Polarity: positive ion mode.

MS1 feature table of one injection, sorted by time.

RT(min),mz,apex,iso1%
0.04,115.985,2.6e0,-
0.06,124.960,5.1e0,-
0.07,128.036,3.1e0,-
0.08,130.972,5.1e1,-
0.08,112.963,1.2e1,-
0.11,135.950,1.7e1,-
0.12,303.880,4.1e0,-
0.13,117.935,2.0e1,-
0.13,111.020,6.8e0,-
0.13,137.965,4.1e0,-
0.14,149.958,9.1e0,-
0.14,111.968,7.1e0,-
0.14,151.983,2.0e0,-
0.15,131.974,8.1e0,-
0.18,145.935,2.6e1,-
0.19,143.970,2.0e1,-
0.19,159.971,1.1e1,-
0.20,115.972,4.2e0,-
0.21,113.966,5.0e1,-
0.21,236.954,6.5e0,-
0.22,114.069,1.2e1,-
0.25,143.962,1.6e1,-
0.26,118.947,1.0e1,-
0.27,131.967,4.1e0,-
0.28,159.964,5.5e0,-
0.30,139.962,1.0e1,-
0.30,145.934,2.4e1,-
0.30,100.926,3.0e0,-
0.31,130.969,4.8e1,-
0.31,117.945,2.8e1,-
0.32,142.987,6.1e0,-
0.33,106.987,2.0e0,-
0.34,149.950,6.1e0,-
0.35,114.072,1.4e1,-
0.36,107.950,1.2e1,-
0.37,139.970,1.0e1,-
0.37,111.977,5.1e0,-
0.37,116.953,3.0e0,-
0.40,254.878,4.1e0,-
0.41,186.010,4.1e0,-
0.45,113.967,5.5e1,-
0.45,112.964,1.1e1,-
0.45,131.982,5.1e0,-
0.45,133.938,3.0e0,-
0.46,163.936,6.1e0,-
0.47,111.029,1.3e1,-
0.47,147.953,5.1e0,-
0.47,100.932,4.1e0,-
0.47,171.150,6.1e0,-
0.48,149.963,1.0e1,-
0.48,100.947,5.1e0,-
0.49,128.954,3.5e1,-
0.49,149.052,1.0e1,-
0.52,163.106,8.1e0,-
0.52,117.969,4.6e0,-
0.54,107.949,1.0e1,-
0.55,100.928,6.1e0,-
0.56,113.968,4.9e1,-
0.57,158.970,5.9e1,-
0.57,112.960,1.1e1,-
0.58,258.882,1.0e1,-
0.60,117.940,2.3e1,-
0.60,210.935,2.0e0,-
0.61,114.971,9.1e0,-
0.62,102.089,8.1e0,-
0.63,107.065,3.0e0,-
0.63,158.963,6.1e1,-
0.63,203.041,3.0e0,-
0.69,105.004,3.9e1,-
0.70,411.925,5.9e1,-
0.70,528.883,5.8e1,-
0.70,133.003,5.7e1,-
0.70,755.855,5.1e1,-
0.70,123.042,4.8e1,-
0.70,911.784,1.2e1,-
0.71,441.876,1.1e2,-
0.71,215.920,1.1e2,-
0.71,555.861,1.1e2,-
0.71,525.906,6.9e1,-
0.71,446.840,5.9e1,-
0.71,330.859,5.7e1,-
0.71,145.943,3.0e1,-
0.71,110.266,1.9e1,-
0.72,117.952,8.0e1,-
0.72,412.928,6.6e1,-
0.72,481.861,6.1e1,-
0.72,587.835,4.2e1,-
0.72,156.019,2.0e1,-
0.72,149.053,9.1e0,-
0.73,454.890,2.0e1,-
0.73,149.950,1.7e1,-
0.74,483.853,5.0e1,-
0.77,510.787,7.5e1,-
0.78,276.876,1.0e2,-
0.78,712.658,9.6e1,-
0.85,131.057,8.0e1,-
0.85,120.066,5.0e1,-
0.85,149.068,9.8e1,-
0.89,305.139,3.6e1,-
0.92,652.233,8.4e1,-
